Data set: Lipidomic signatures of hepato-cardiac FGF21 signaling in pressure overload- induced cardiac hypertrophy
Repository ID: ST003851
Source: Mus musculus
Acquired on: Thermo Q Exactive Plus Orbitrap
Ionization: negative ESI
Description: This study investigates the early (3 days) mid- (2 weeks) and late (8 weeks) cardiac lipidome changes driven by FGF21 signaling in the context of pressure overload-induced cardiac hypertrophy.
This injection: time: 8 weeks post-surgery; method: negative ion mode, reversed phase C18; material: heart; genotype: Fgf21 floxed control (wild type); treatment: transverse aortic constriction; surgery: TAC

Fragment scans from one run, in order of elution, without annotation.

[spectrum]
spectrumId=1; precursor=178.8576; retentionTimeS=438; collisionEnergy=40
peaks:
67.896,"1"
90.997,"1"
92.994,"4"
111.004,"1"
130.991,"2"
151.076,"1"
161.884,"16"
162.893,"8"
178.858,"100"

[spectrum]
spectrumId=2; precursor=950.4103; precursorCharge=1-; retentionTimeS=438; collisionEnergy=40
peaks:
78.958,"48"
98.085,"6"
115.919,"23"
142.932,"7"
145.889,"9"
158.944,"7"
158.974,"7"
162.893,"24"
195.051,"8"
223.186,"8"
242.859,"37"
413.239,"9"
918.419,"100"

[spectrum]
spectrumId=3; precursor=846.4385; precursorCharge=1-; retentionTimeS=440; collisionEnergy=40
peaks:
61.987,"8"
78.958,"100"
99.924,"31"
107.045,"8"
115.919,"20"
116.927,"8"
141.959,"11"
179.891,"35"
180.900,"10"
196.894,"52"
239.239,"19"
369.824,"9"
375.231,"19"
430.238,"8"
502.203,"41"
601.319,"8"
786.387,"27"
797.399,"9"
828.428,"21"
834.319,"8"
846.436,"33"

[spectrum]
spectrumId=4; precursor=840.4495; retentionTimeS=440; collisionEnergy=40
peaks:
78.958,"32"
99.924,"5"
115.919,"18"
168.042,"5"
179.892,"4"
196.894,"8"
269.249,"65"
279.234,"7"
281.249,"8"
303.233,"100"
494.323,"10"
780.403,"6"
780.555,"53"
840.451,"10"

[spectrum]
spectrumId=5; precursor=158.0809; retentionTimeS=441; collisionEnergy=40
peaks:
58.028,"22"
98.060,"5"
99.924,"5"
114.091,"8"
115.919,"100"
116.070,"25"
116.927,"4"
140.071,"6"
158.081,"11"

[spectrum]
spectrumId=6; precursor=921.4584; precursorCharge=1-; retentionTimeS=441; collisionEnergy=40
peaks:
78.958,"100"
94.945,"6"
139.908,"9"
155.901,"10"
183.922,"7"
187.892,"9"
214.940,"11"
353.976,"7"
462.303,"13"
519.213,"9"
521.235,"18"
537.227,"12"
565.223,"39"
829.446,"17"
854.747,"8"
889.401,"19"

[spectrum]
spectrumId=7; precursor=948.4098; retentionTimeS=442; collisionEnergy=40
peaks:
78.957,"43"
108.010,"4"
115.920,"4"
144.897,"8"
159.893,"7"
160.892,"22"
239.861,"11"
240.859,"30"
255.847,"6"
265.888,"5"
317.758,"4"
588.177,"14"
686.819,"5"
916.422,"100"

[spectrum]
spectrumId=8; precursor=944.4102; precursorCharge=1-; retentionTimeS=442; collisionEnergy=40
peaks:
78.957,"58"
94.892,"10"
139.891,"14"
140.899,"12"
156.894,"44"
219.856,"10"
236.861,"62"
251.849,"16"
376.681,"11"
584.183,"23"
621.926,"12"
638.546,"13"
740.576,"12"
912.418,"100"

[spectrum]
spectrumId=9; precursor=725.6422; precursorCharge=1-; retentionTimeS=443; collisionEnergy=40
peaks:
64.998,"84"
71.064,"76"
131.044,"82"
358.161,"77"
376.194,"89"
563.737,"80"
643.323,"94"
649.266,"100"
709.244,"88"

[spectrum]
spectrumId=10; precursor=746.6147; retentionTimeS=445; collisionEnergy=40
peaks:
59.012,"8"
61.987,"8"
78.958,"42"
140.011,"11"
196.038,"5"
229.197,"6"
239.238,"8"
283.243,"37"
327.233,"100"
418.272,"7"
436.284,"27"

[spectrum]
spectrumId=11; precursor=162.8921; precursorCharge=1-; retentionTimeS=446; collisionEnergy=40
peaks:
91.018,"1"
92.994,"8"
94.993,"1"
114.999,"1"
116.919,"3"
118.992,"2"
119.012,"1"
119.049,"1"
142.992,"4"
145.890,"6"
162.893,"100"

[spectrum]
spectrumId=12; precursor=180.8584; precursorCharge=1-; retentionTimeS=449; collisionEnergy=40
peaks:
68.994,"5"
79.956,"4"
83.044,"1"
92.993,"4"
113.001,"1"
116.994,"2"
132.990,"4"
136.982,"6"
140.995,"3"
160.985,"2"
161.002,"4"
163.887,"13"
164.895,"8"
180.858,"100"

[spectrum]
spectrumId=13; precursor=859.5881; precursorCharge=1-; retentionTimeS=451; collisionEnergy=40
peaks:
115.919,"100"
116.927,"6"
158.975,"23"

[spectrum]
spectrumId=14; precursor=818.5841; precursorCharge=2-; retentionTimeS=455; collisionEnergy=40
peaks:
168.042,"4"
269.249,"16"
270.253,"15"
271.256,"6"
279.232,"33"
280.236,"37"
281.240,"16"
282.252,"6"
283.266,"12"
327.234,"9"
757.562,"5"
758.563,"100"
818.572,"13"

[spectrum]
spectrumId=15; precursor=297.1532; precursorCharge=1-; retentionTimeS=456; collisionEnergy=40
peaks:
62.962,"3"
183.011,"55"
197.027,"4"
216.009,"2"
228.990,"3"
256.984,"3"
297.153,"100"

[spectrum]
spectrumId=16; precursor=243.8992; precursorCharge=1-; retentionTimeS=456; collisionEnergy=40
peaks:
61.987,"100"
99.924,"16"
100.924,"10"
115.919,"21"
116.927,"5"
158.892,"6"
159.893,"81"
197.906,"17"
200.851,"24"
243.900,"21"

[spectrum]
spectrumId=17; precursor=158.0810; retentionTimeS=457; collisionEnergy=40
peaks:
58.028,"27"
98.060,"5"
114.091,"8"
115.919,"100"
116.070,"31"
140.071,"6"
158.081,"12"

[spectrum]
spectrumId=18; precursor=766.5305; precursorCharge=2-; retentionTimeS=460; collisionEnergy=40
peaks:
122.000,"6"
140.011,"12"
161.527,"4"
255.234,"18"
256.236,"17"
279.233,"78"
284.267,"4"
285.260,"5"
307.264,"92"
329.249,"16"
330.254,"18"
331.256,"10"
476.279,"6"
504.309,"4"
766.536,"100"
1019.917,"4"
1116.645,"4"
1414.346,"5"
1468.824,"4"

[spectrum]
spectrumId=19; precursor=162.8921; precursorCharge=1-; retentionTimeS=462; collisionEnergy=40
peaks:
68.994,"1"
91.017,"1"
92.994,"6"
118.992,"1"
142.992,"2"
145.889,"5"
162.893,"100"

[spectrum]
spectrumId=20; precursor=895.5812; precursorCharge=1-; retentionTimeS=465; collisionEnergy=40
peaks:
173.990,"76"
366.322,"72"
472.739,"76"
676.721,"100"

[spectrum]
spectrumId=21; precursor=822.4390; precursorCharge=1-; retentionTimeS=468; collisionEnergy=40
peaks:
63.068,"10"
78.958,"100"
99.924,"24"
114.948,"12"
115.919,"14"
116.094,"11"
179.891,"29"
196.894,"33"
239.239,"10"
303.232,"15"
396.374,"13"
502.202,"26"
720.502,"12"
762.401,"22"
804.431,"19"
822.442,"49"

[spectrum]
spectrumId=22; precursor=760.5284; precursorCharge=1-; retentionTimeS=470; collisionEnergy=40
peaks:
54.908,"8"
78.957,"38"
103.087,"7"
140.011,"14"
259.998,"8"
275.899,"8"
283.244,"32"
327.233,"100"
352.916,"8"
417.972,"11"
450.299,"29"
760.526,"32"

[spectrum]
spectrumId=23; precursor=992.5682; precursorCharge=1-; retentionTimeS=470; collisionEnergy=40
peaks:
115.919,"100"
158.974,"26"

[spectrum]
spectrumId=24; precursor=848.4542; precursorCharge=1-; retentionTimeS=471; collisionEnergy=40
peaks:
59.066,"12"
75.878,"12"
78.957,"100"
79.924,"15"
99.925,"29"
115.919,"27"
139.833,"12"
156.892,"12"
165.894,"16"
179.891,"26"
191.911,"13"
196.894,"39"
213.082,"13"
239.238,"24"
502.199,"19"
743.217,"17"
746.503,"17"
789.866,"16"
848.449,"48"

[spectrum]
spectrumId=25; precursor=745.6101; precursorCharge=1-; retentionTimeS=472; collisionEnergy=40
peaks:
185.191,"75"
186.018,"85"
202.777,"76"
221.250,"100"
277.244,"78"
350.767,"88"
441.338,"83"
569.932,"90"
699.600,"88"

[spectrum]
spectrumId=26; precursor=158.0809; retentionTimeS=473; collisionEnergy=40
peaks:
58.028,"17"
114.091,"4"
115.919,"100"
116.070,"24"
140.070,"5"
158.081,"9"

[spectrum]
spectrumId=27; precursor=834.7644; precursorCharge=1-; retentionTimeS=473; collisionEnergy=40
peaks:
78.957,"21"
157.909,"8"
191.780,"9"
227.948,"8"
281.248,"100"
296.896,"7"
774.748,"53"
805.053,"9"

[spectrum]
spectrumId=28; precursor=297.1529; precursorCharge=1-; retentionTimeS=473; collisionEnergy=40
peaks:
62.963,"4"
140.994,"3"
183.011,"51"
197.027,"5"
228.989,"4"
256.983,"2"
276.989,"3"
297.153,"100"

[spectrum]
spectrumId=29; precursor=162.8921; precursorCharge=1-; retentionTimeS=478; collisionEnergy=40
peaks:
57.997,"1"
92.994,"8"
94.992,"1"
118.991,"2"
119.049,"1"
142.992,"4"
145.890,"6"
160.104,"1"
162.893,"100"

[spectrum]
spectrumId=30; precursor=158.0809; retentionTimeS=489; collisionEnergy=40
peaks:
58.028,"20"
114.091,"5"
115.919,"100"
116.070,"24"
116.927,"4"
140.070,"5"
141.889,"4"
158.081,"10"

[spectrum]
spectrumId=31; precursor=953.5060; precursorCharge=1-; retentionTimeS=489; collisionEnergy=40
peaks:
90.922,"42"
90.932,"100"
91.930,"77"
93.945,"36"
107.925,"16"
108.912,"11"
109.941,"24"
147.920,"17"
149.936,"98"
151.191,"11"
192.928,"17"
193.927,"24"
311.289,"13"
406.075,"12"
505.342,"14"
590.007,"16"
634.709,"13"
788.613,"16"
923.783,"18"

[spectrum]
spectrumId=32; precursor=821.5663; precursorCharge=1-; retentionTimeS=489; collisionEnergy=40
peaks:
61.987,"100"

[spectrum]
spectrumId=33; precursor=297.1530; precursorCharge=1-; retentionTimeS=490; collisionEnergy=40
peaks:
62.962,"4"
152.995,"2"
183.011,"50"
184.018,"2"
197.027,"4"
216.011,"3"
228.989,"3"
256.984,"4"
297.153,"100"

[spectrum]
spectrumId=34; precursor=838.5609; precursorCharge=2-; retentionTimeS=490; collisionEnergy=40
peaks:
119.555,"6"
121.610,"5"
127.887,"6"
152.995,"44"
160.646,"6"
283.164,"6"
283.264,"100"
331.265,"22"
333.191,"6"
349.001,"6"
419.258,"32"
727.081,"6"
729.984,"6"
751.530,"88"
778.579,"11"
838.558,"33"

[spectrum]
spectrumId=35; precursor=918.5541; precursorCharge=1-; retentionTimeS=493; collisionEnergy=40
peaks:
115.919,"100"
158.974,"26"

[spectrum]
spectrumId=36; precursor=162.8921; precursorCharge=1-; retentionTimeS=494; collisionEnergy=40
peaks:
68.994,"1"
91.017,"1"
92.994,"6"
105.906,"1"
110.150,"1"
118.923,"1"
118.991,"1"
119.013,"1"
119.049,"1"
142.991,"3"
145.890,"8"
162.893,"100"

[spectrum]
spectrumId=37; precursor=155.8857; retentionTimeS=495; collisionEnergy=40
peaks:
58.028,"4"
84.044,"4"
95.947,"1"
139.891,"12"
155.886,"100"

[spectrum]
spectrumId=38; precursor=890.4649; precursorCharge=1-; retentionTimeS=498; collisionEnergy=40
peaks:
62.962,"9"
68.916,"10"
78.957,"100"
92.101,"11"
99.924,"40"
100.912,"11"
115.919,"20"
153.097,"11"
179.891,"42"
196.894,"51"
283.265,"32"
334.846,"10"
443.299,"10"
546.227,"23"
779.316,"13"
830.418,"22"
872.447,"17"
890.454,"45"

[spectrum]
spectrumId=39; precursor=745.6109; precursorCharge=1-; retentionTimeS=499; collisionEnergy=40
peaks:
78.957,"17"
81.947,"5"
129.067,"5"
255.233,"45"
256.237,"30"
281.248,"100"
282.252,"89"
501.285,"6"

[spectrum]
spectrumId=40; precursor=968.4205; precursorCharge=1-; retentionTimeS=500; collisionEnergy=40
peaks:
78.957,"44"
115.919,"94"
122.000,"5"
146.897,"6"
158.975,"20"
162.892,"27"
171.893,"5"
225.856,"4"
240.860,"6"
241.861,"7"
242.860,"48"
267.889,"4"
283.266,"5"
429.154,"6"
608.189,"11"
705.270,"4"
936.431,"100"

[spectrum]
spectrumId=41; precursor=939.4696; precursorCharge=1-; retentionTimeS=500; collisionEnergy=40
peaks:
78.957,"100"
122.000,"8"
187.212,"8"
196.037,"20"
270.968,"11"
283.265,"17"
446.809,"9"
539.247,"14"
583.232,"24"
761.475,"9"
847.459,"14"

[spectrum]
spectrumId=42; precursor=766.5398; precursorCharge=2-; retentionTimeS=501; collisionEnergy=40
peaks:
128.822,"6"
170.121,"6"
172.147,"7"
180.075,"7"
201.241,"7"
255.233,"56"
300.148,"7"
331.265,"100"
372.993,"7"
448.754,"7"
515.382,"7"
546.458,"7"
585.996,"8"
766.538,"88"

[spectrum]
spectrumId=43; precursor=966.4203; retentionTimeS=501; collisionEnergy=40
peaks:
78.957,"53"
113.925,"5"
144.897,"4"
159.893,"6"
160.892,"26"
184.925,"5"
185.924,"4"
216.919,"5"
239.861,"20"
240.859,"37"
283.265,"6"
405.653,"4"
517.980,"4"
585.923,"5"
606.188,"18"
853.356,"5"
934.432,"100"

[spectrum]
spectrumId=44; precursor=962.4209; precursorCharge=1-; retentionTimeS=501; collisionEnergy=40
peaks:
78.957,"43"
122.000,"5"
140.897,"6"
156.894,"36"
202.858,"7"
236.861,"51"
283.264,"13"
325.939,"7"
341.367,"6"
423.159,"9"
436.811,"6"
586.586,"6"
602.193,"19"
641.023,"6"
707.279,"8"
930.434,"100"

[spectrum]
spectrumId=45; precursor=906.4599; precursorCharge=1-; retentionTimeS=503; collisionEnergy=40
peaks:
78.957,"100"
82.912,"8"
99.924,"9"
115.919,"11"
116.927,"25"
132.993,"8"
163.897,"8"
178.830,"8"
179.891,"34"
180.900,"15"
196.894,"43"
205.931,"10"
219.095,"7"
261.956,"11"
283.266,"10"
546.231,"61"
590.201,"18"

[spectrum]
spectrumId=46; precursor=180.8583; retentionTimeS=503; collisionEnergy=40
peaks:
68.994,"2"
79.956,"3"
92.993,"1"
94.992,"1"
104.994,"2"
132.989,"2"
140.995,"2"
160.984,"2"
161.002,"2"
163.887,"3"
164.895,"3"
180.858,"100"

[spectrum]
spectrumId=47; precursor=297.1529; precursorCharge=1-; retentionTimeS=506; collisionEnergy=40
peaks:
62.962,"4"
183.011,"51"
184.019,"2"
197.026,"3"
214.885,"3"
216.011,"3"
239.075,"3"
248.996,"2"
256.983,"3"
276.988,"3"
297.153,"100"

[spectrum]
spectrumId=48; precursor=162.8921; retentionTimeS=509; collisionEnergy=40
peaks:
68.084,"1"
91.017,"2"
92.994,"7"
94.992,"2"
116.920,"3"
142.992,"3"
145.890,"6"
162.893,"100"

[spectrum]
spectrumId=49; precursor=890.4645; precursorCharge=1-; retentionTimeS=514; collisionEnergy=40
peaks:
78.957,"100"
99.924,"31"
114.948,"7"
115.919,"18"
116.927,"5"
141.959,"11"
152.995,"16"
178.883,"5"
179.891,"28"
180.899,"10"
196.037,"8"
196.894,"41"
283.264,"34"
419.257,"5"
546.229,"23"
564.241,"4"
830.420,"16"
872.457,"15"
890.466,"38"

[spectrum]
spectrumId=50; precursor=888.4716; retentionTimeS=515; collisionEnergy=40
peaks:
76.899,"10"
78.957,"100"
96.958,"15"
97.930,"26"
152.994,"12"
177.897,"11"
194.899,"43"
273.333,"12"
283.265,"24"
888.466,"32"

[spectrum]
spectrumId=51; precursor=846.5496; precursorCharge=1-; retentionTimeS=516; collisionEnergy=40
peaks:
78.958,"83"
91.870,"15"
99.875,"13"
128.157,"16"
152.995,"48"
281.250,"29"
283.265,"100"
404.117,"19"
417.244,"18"
419.259,"44"
437.268,"22"
447.041,"16"
472.995,"15"
701.511,"36"

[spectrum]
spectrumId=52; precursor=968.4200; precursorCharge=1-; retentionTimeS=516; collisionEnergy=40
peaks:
78.957,"54"
115.919,"9"
146.897,"4"
152.995,"6"
161.893,"6"
162.892,"32"
218.920,"4"
240.859,"6"
241.861,"11"
242.860,"46"
267.894,"4"
283.266,"6"
429.154,"6"
473.123,"6"
608.193,"14"
936.432,"100"

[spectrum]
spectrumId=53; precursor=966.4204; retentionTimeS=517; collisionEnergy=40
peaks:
78.957,"50"
144.896,"6"
152.994,"4"
159.893,"14"
160.892,"27"
216.920,"5"
239.861,"18"
240.860,"39"
265.892,"4"
283.264,"8"
427.156,"6"
471.125,"6"
485.321,"4"
606.191,"18"
934.431,"100"

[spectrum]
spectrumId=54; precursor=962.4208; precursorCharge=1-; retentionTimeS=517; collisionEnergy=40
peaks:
78.957,"59"
122.000,"7"
124.003,"6"
151.858,"6"
156.894,"38"
165.894,"10"
236.861,"59"
283.266,"10"
337.770,"7"
514.399,"8"
602.192,"14"
603.973,"8"
930.434,"100"

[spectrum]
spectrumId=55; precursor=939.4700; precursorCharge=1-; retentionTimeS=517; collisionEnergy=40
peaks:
78.958,"100"
140.011,"7"
152.996,"9"
196.038,"19"
212.055,"7"
238.764,"7"
270.967,"9"
283.264,"15"
449.120,"7"
481.311,"9"
539.240,"15"
551.220,"8"
583.234,"35"
847.457,"14"

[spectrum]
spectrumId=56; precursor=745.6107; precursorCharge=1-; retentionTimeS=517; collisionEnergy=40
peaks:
139.101,"53"
175.191,"49"
178.798,"50"
540.978,"52"
559.153,"61"
699.602,"100"

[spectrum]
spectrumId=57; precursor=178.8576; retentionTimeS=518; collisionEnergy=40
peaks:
68.994,"1"
71.903,"1"
83.038,"1"
90.997,"1"
92.994,"6"
130.992,"2"
158.988,"1"
159.005,"2"
160.841,"1"
161.884,"15"
162.892,"8"
178.858,"100"

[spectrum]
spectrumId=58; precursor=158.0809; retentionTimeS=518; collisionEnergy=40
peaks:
58.028,"26"
98.060,"4"
99.924,"4"
114.091,"10"
115.919,"100"
116.070,"33"
116.927,"4"
140.070,"8"
158.081,"11"

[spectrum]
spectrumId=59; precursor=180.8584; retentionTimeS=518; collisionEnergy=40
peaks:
68.994,"3"
79.956,"2"
92.994,"1"
132.989,"2"
136.983,"1"
139.076,"1"
140.994,"1"
160.985,"2"
161.001,"2"
163.887,"6"
164.894,"3"
180.858,"100"

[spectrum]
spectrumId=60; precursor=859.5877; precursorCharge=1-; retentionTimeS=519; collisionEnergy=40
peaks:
115.919,"100"
116.927,"4"
158.974,"25"

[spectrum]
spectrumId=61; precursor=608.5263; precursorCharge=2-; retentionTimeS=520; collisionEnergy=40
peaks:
96.503,"30"
142.737,"15"
145.664,"14"
145.763,"14"
171.671,"15"
179.461,"17"
222.711,"14"
260.908,"15"
265.255,"17"
308.295,"17"
377.501,"15"
562.519,"100"
724.704,"16"
800.327,"16"
1093.248,"16"
1195.442,"16"

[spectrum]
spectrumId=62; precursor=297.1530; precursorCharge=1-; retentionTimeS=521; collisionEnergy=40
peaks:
62.962,"3"
69.947,"2"
140.994,"2"
183.011,"48"
197.028,"5"
216.010,"3"
228.989,"3"
256.984,"3"
276.990,"2"
297.153,"100"

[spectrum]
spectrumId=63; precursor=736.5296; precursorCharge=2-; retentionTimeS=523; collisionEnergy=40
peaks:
112.928,"7"
121.027,"9"
132.417,"7"
140.010,"11"
164.454,"7"
180.359,"7"
303.233,"100"
450.298,"13"
686.540,"8"
736.534,"48"
1152.982,"8"
